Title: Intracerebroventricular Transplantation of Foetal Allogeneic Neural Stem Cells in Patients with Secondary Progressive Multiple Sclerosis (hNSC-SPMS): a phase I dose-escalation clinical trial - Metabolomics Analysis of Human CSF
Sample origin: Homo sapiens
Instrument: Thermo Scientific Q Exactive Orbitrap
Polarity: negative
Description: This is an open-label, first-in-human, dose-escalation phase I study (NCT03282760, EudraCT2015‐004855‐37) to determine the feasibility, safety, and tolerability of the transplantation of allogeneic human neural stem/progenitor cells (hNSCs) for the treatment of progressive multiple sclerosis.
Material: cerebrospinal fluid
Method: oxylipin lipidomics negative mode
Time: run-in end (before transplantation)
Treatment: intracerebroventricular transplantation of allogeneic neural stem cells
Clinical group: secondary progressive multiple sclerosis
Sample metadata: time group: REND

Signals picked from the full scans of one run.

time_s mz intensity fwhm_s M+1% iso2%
301 727.4432 2.7e4 2 - -
301 503.0669 2.3e4 2 - -
301 237.0437 2.2e4 3 - -
301 391.0915 2.0e4 2 - -
301 419.0509 2.7e5 2 32 21
301 463.0956 2.7e5 2 41 24
301 343.0527 2.2e5 2 23 13
301 228.9658 1.2e5 2 - -
301 553.1274 7.9e4 3 - -
301 271.0132 7.1e4 3 - -
301 302.0050 6.2e4 2 - -
301 377.0381 5.6e4 2 - -
301 347.0114 4.7e4 2 - -
301 303.0025 4.4e4 2 - -
301 389.0590 2.3e4 2 - -
301 555.1250 2.1e4 3 - -
301 229.9653 2.0e4 2 - -
301 187.1333 2.0e4 22 - -
301 283.2644 1.2e5 3 18 -
301 544.3856 1.2e5 2 28 -
301 224.0321 1.1e5 2 - -
301 299.2017 7.7e4 2 - -
301 593.4538 6.9e4 3 35 -
301 227.2013 6.4e4 3 - -
301 463.2341 6.0e4 25 35 -
301 337.2151 4.5e4 3 - -
301 199.1333 3.9e4 25 - -
301 116.9196 3.1e4 11 - -
301 351.2518 2.7e4 4 - -
301 289.9369 2.3e4 23 - -
301 303.9887 2.2e4 23 - -
301 160.9727 2.1e4 6 - -
301 401.1636 2.0e4 2 - -
302 255.2329 2.2e5 4 18 -
302 347.2440 1.7e5 2 21 -
302 171.1018 6.8e4 25 - -
302 323.2205 5.0e4 3 - -
302 634.3341 5.0e4 3 32 -
302 451.0593 4.2e4 2 - -
302 506.3249 3.5e4 3 - -
302 452.2785 3.4e4 3 - -
302 556.3177 3.3e4 3 - -
302 446.1612 3.1e4 2 - -
302 192.9281 2.5e4 12 - -
302 281.2488 2.1e4 5 - -
302 226.0064 2.0e5 4 9 -
302 227.0040 1.5e5 4 - -
302 483.0409 1.4e5 5 - -
302 425.2581 6.4e4 3 - -
302 241.2170 2.1e4 5 - -
302 367.1891 2.0e4 1 - -
302 417.2109 2.0e4 6 - -
302 647.1099 2.8e5 2 59 68
302 509.1005 1.4e5 4 40 27
302 613.0752 8.2e4 2 46 32
302 485.0378 7.7e4 3 35 -
302 431.0327 7.5e4 4 34 -
302 307.0472 6.7e4 2 - -
302 653.4066 6.1e4 2 42 -
302 180.9723 4.6e4 24 - -
302 233.0280 3.9e4 3 - -
302 429.2859 3.6e4 3 - -
302 208.9758 3.3e4 4 - -
302 674.1289 3.1e4 2 68 -
302 291.0161 2.9e4 3 - -
302 469.2839 2.9e4 3 - -
302 701.1653 2.7e4 2 - -
302 611.1333 2.6e4 2 - -
302 392.0741 1.9e4 12 - -
303 569.0677 1.5e5 3 50 31
303 375.0250 6.8e4 8 30 20
303 222.6792 6.7e4 2 - -
303 433.0119 6.4e4 4 37 21
303 159.0085 4.2e4 2 - -
303 559.0387 4.0e4 3 41 69
303 316.0573 3.2e4 5 - -
303 241.1808 2.9e4 23 - -
303 731.0671 2.5e4 3 - -
303 317.0546 2.5e4 6 - -
303 356.1869 2.5e4 2 - -
303 451.0227 2.3e4 3 - -
303 523.0622 2.9e5 2 42 30
303 342.2651 2.8e4 3 - -
304 311.0631 2.0e4 3 - -
305 537.0958 6.4e4 3 33 -
305 507.0308 5.8e4 13 - -
305 484.0411 4.9e4 5 - -
305 502.3753 3.3e4 2 - -
306 597.0811 9.0e4 3 - -
306 240.0634 6.8e4 3 - -
306 531.3176 7.8e4 3 24 -
306 645.1383 2.9e4 4 - -
306 537.0776 2.0e4 2 - -
306 350.9698 1.4e5 3 23 13
306 699.0766 1.2e5 4 60 -
306 731.0669 9.5e4 3 57 51
306 561.0572 5.6e4 3 - -
306 641.0167 4.0e4 3 62 -
306 389.0584 3.2e4 3 - -
306 564.3448 2.9e4 3 - -
306 643.0586 2.8e4 3 - -
306 471.0249 2.7e4 3 - -
306 615.1103 2.6e4 3 - -
306 590.0705 2.2e4 2 - -
306 655.0861 2.2e4 3 - -
307 232.9244 1.9e5 3 - -
307 671.1000 1.8e5 3 57 44
307 491.0904 8.9e4 3 48 -
307 499.0435 3.9e4 3 - -
307 233.9240 2.7e4 3 - -
307 638.1259 2.6e4 4 - -
307 700.9831 2.3e4 3 - -
307 342.9593 2.3e4 3 - -
307 320.9771 1.9e4 3 - -
307 509.0110 3.0e5 3 45 33
307 629.1257 2.9e5 4 51 36
307 453.0366 2.6e5 3 23 -
307 539.0935 2.1e5 3 50 27
307 347.0113 2.0e5 3 26 13
307 645.0661 1.7e5 3 54 39
307 602.0892 1.5e5 3 47 29
307 418.9590 1.3e5 3 36 24
307 465.0561 1.3e5 3 29 59
307 667.0484 1.1e5 3 61 32
307 274.9718 1.1e5 3 - -
307 507.0020 1.0e5 3 39 -
307 305.9635 8.8e4 3 - -
307 393.0169 7.0e4 3 28 -
307 306.9611 5.6e4 3 - -
307 581.0476 4.4e4 3 52 45
307 317.0188 3.7e4 3 - -
307 527.0206 3.6e4 3 - -
307 525.0427 3.0e4 4 - -
307 533.0051 2.6e4 3 - -
307 639.1270 2.3e4 4 - -
307 234.9212 2.1e4 2 - -
307 671.2681 2.9e5 2 37 33
307 299.0438 2.1e5 3 - -
307 315.0580 2.0e5 3 - -
307 635.0373 2.0e5 3 54 64
307 647.1096 1.6e5 3 52 76
307 659.0275 1.5e5 3 51 38
307 653.0864 8.2e4 3 43 -
307 701.4274 7.7e4 2 28 -
307 623.1261 7.4e4 4 40 -
307 643.1412 7.2e4 3 53 -
307 701.0751 6.6e4 4 34 -
307 627.1091 5.4e4 3 53 -
307 701.1652 5.0e4 2 56 -
307 725.3239 4.4e4 2 70 -
307 587.0166 4.3e4 3 - -
307 611.1329 4.2e4 2 55 -
307 698.2871 4.2e4 2 - -
307 316.0572 4.0e4 2 - -
307 691.3985 4.0e4 2 - -
307 539.0123 4.0e4 3 36 -
307 589.0701 3.0e4 3 - -
307 478.2938 3.0e4 3 - -
307 759.0438 2.8e4 2 - -
307 317.0542 2.6e4 2 - -
307 689.0924 2.6e4 3 - -
307 300.0434 2.6e4 3 - -
307 713.0530 2.5e4 3 - -
307 607.0004 2.5e4 3 - -
307 562.0570 2.3e4 3 57 -
307 490.9984 2.2e4 3 - -
307 643.0160 1.9e4 3 - -
308 257.2123 2.7e4 4 - -
308 372.0658 1.9e5 3 - -
308 415.1468 2.8e4 3 - -
309 583.2566 2.3e5 3 35 8
309 369.1411 7.0e4 4 26 -
309 333.1381 6.0e4 3 - -
309 581.2407 3.5e4 2 - -
309 605.2386 3.1e4 3 38 -
310 613.0756 4.9e4 4 58 43
310 434.3044 3.3e4 5 - -
310 553.0366 2.9e4 3 40 -
311 573.0907 5.1e4 3 - -
311 431.1235 4.5e4 6 36 -
311 477.3697 3.3e4 2 - -
311 216.1237 3.2e4 23 - -
312 597.0812 2.1e5 3 52 34
312 271.2281 1.0e5 3 21 -
312 643.0866 7.0e4 3 54 34
312 559.0388 6.2e4 2 47 53
312 433.0112 4.9e4 2 37 -
312 351.2214 4.5e4 3 - -
312 569.0676 4.4e4 2 46 -
312 633.0577 3.7e4 3 52 63
312 299.2591 3.6e4 3 - -
312 363.2214 9.5e4 3 16 -
312 443.3014 2.2e4 6 - -
312 451.0228 2.2e4 3 - -
313 531.3175 6.1e4 3 33 -
313 733.1376 1.3e5 2 56 43
313 723.1082 3.2e4 2 51 56
313 353.2160 3.1e4 5 - -
315 374.0636 3.4e4 5 - -
315 573.0910 8.8e4 2 49 -
316 475.3641 5.3e4 2 - -
316 519.1032 9.7e4 2 - -
317 381.0538 8.6e4 1 - -
317 103.0387 1.5e5 28 - -
317 321.2101 2.3e5 3 - -
317 242.0386 1.6e5 2 - -
317 164.8193 1.3e5 3 - -
317 378.2763 1.3e5 10 - -
317 129.0545 1.3e5 7 - -
317 639.1821 1.1e5 4 - -
317 659.0267 1.1e5 3 - -
317 282.9945 9.4e4 4 - -
317 136.0467 3.0e5 3 - -
317 312.4989 2.8e5 3 - -
317 167.0192 2.3e5 3 - -
317 301.0411 2.2e5 3 - -
317 150.9877 2.0e5 2 - -
317 221.0486 1.8e5 3 - -
317 598.1298 1.5e5 3 - -
317 243.0353 1.4e5 3 - -
317 133.0678 1.2e5 4 - -
317 158.9776 1.1e5 3 - -
317 164.8181 1.1e5 2 - -
318 157.0860 7.7e4 3 - -
318 553.1092 2.3e5 2 - -
318 206.9962 2.7e5 4 - -
318 167.0437 1.5e5 2 - -
318 449.3120 1.1e5 2 - -
319 509.0640 3.0e5 3 50 22
319 391.0193 1.8e5 3 - -
319 157.0108 1.8e5 8 - -
319 657.1587 1.0e5 5 - -
319 607.4694 8.3e4 3 - -
319 226.0071 8.0e4 2 - -
319 381.0535 7.6e4 2 - -
319 731.0675 5.7e4 5 - -
319 554.1100 1.1e5 2 - -
319 531.0461 9.3e4 2 - -
319 511.2339 7.4e4 18 - -
319 567.0886 2.6e5 4 38 41
319 495.0487 9.1e4 2 - -
319 419.0509 6.5e4 3 - -
320 575.0704 6.3e4 1 - -
320 106.0397 4.8e4 16 - -
320 167.0816 3.3e4 2 - -
320 108.0441 3.2e4 2 - -
320 145.0859 3.0e4 8 - -
320 433.0113 1.3e5 3 32 -
320 377.0034 8.5e4 2 - -
320 451.0228 5.3e4 2 - -
320 225.3771 4.8e4 3 - -
320 164.8205 3.7e4 3 - -
320 159.8928 3.7e4 4 - -
320 154.0863 3.3e4 17 - -
320 146.9223 3.2e4 7 - -
320 431.0326 1.8e5 8 41 -
320 595.1012 1.3e5 2 37 -
320 103.0386 8.4e4 3 - -
320 165.2607 8.1e4 2 - -
320 729.1787 7.3e4 9 - -
320 240.4472 6.4e4 3 - -
320 299.2589 5.3e4 3 - -
320 731.1784 5.0e4 4 - -
320 606.3782 4.3e4 2 - -
320 148.8182 3.1e4 1 - -
320 582.6040 2.8e4 2 - -
320 112.0391 2.1e4 1 - -
321 248.9601 6.4e4 15 - -
321 171.0266 5.5e4 15 - -
321 125.0344 3.5e4 2 - -
321 658.1583 3.1e4 7 - -
321 148.0506 2.8e4 3 - -
321 300.0254 2.8e5 3 - -
321 301.0232 2.0e5 3 - -
321 121.0395 3.2e4 17 - -
321 255.1962 3.1e4 3 - -
321 138.0549 2.7e4 8 - -
321 182.0815 2.4e4 7 - -
321 312.5062 6.1e4 2 - -
321 121.0283 4.2e4 16 - -
321 433.0295 4.2e4 3 - -
321 149.1984 3.0e4 3 - -
321 317.1061 2.7e4 4 - -
321 127.0364 2.4e4 3 - -
321 105.0445 2.1e4 16 - -
321 124.0392 2.1e4 16 - -
322 140.0706 6.3e4 18 - -
322 201.0376 2.9e4 14 - -
322 302.0226 2.8e4 3 - -
322 559.0575 2.4e4 3 - -
322 269.1510 2.2e4 14 - -
322 134.0348 2.4e4 16 - -
322 120.0554 4.8e4 16 - -
322 557.0594 4.0e4 3 - -
322 568.3624 3.8e4 2 - -
322 600.1146 3.3e4 2 - -
323 660.0284 3.4e4 3 - -
323 553.1094 6.7e4 3 57 41
323 467.0521 4.4e4 3 - -
323 616.1044 2.6e4 3 - -
323 644.1422 2.3e4 3 - -
323 589.0869 1.3e5 3 48 61
323 531.0464 1.1e5 3 40 22
323 433.0665 5.6e4 3 37 -
323 374.0628 3.1e4 4 - -
323 593.0820 2.4e4 2 - -
324 509.0643 2.1e5 3 39 29
324 391.0195 1.2e5 3 30 21
324 318.9799 4.0e4 3 - -
324 437.0251 3.4e4 3 - -
324 527.0206 2.8e4 2 - -
324 663.0565 2.8e4 2 62 -
324 703.0251 2.5e4 1 54 65
324 683.0926 2.0e4 3 - -
324 667.0484 2.5e5 3 48 36
324 418.9585 1.5e5 3 28 26
324 713.0535 9.9e4 3 46 40
324 759.0438 7.5e4 3 77 51
324 689.0931 6.8e4 3 63 50
324 735.0358 4.2e4 2 65 -
324 662.0561 3.8e4 2 - -
324 576.9969 3.0e4 3 - -
324 689.0307 3.0e4 2 43 -
324 536.0988 2.2e4 2 - -
324 657.0199 2.0e4 1 - -
325 599.3211 2.2e4 4 - -
325 113.0707 1.3e5 13 - -
325 165.0658 2.0e4 13 - -
325 439.2833 5.7e4 2 16 38
326 433.0110 1.8e5 3 33 18
326 271.2281 1.6e5 3 20 -
326 649.0891 1.2e5 3 63 75
326 451.0229 1.2e5 3 34 22
326 505.0513 5.2e4 5 46 -
326 591.0498 4.6e4 3 52 35
326 773.0952 3.2e4 2 54 53
326 569.0675 3.0e4 4 44 -
326 595.1017 2.0e5 4 54 36
326 493.0697 9.6e4 5 40 25
326 161.8931 2.0e4 16 - -
327 659.4016 3.3e4 3 58 -
327 537.1142 2.6e4 5 45 -
327 369.3009 2.3e4 3 - -
327 573.0901 3.2e4 2 53 58
327 489.2779 2.7e4 3 31 -
328 227.2013 1.0e5 3 20 -
328 295.1893 4.8e4 2 - -
328 641.1075 4.1e4 3 49 -
329 490.9965 1.6e5 3 52 27
329 739.0880 1.4e5 3 51 45
329 717.1055 1.0e5 3 59 51
329 649.0353 7.3e4 3 53 42
329 233.0280 4.1e4 3 - -
329 307.0472 4.0e4 3 - -
329 222.6837 3.0e4 3 - -
329 238.6774 2.5e4 3 - -
329 721.1290 1.9e5 3 55 65
329 734.0959 9.5e4 3 42 41
329 761.1319 4.5e4 3 62 54
329 159.0085 4.4e4 2 - -
329 755.1337 3.2e4 2 - -
329 685.4179 3.1e4 3 - -
329 541.1426 2.0e4 7 - -
329 785.0925 2.0e4 2 - -
329 775.1841 2.0e4 2 58 -
330 568.3623 2.2e5 3 33 6
330 597.0803 4.6e4 3 42 -
330 691.4279 4.4e4 5 54 -
330 433.3323 2.6e4 3 - -
330 636.3497 2.5e4 2 - -
330 269.0341 2.3e4 3 - -
331 395.2205 5.9e4 2 24 -
331 557.4789 2.3e4 2 - -
331 299.2591 6.6e4 2 - -
331 643.0863 5.8e4 2 48 34
331 659.0272 1.0e5 3 55 43
331 731.0669 8.6e4 3 54 43
331 256.2363 7.2e4 3 - -
331 585.5104 5.8e4 2 33 -
331 429.1952 2.2e4 2 - -
331 470.1979 2.1e4 2 - -
332 352.2858 2.3e4 2 - -
332 443.3016 2.2e4 3 - -
332 297.2437 9.7e4 4 20 -
332 655.0679 5.5e4 3 43 -
332 717.4439 3.2e4 4 57 -
332 583.0281 3.1e4 2 - -
333 613.0762 1.9e5 2 59 42
333 649.0548 5.0e4 2 62 80
333 116.9196 2.9e4 8 - -
333 659.0827 2.9e4 2 54 -
333 282.9950 9.3e4 4 - -
333 432.0327 5.8e4 8 - -
333 497.0930 1.4e5 7 36 56
333 150.0662 6.8e4 15 - -
333 343.0528 3.6e4 5 - -
333 375.0604 2.0e4 6 - -
334 557.0597 1.6e5 2 56 65
334 739.0877 1.5e5 2 61 52
334 387.0975 1.1e5 3 25 -
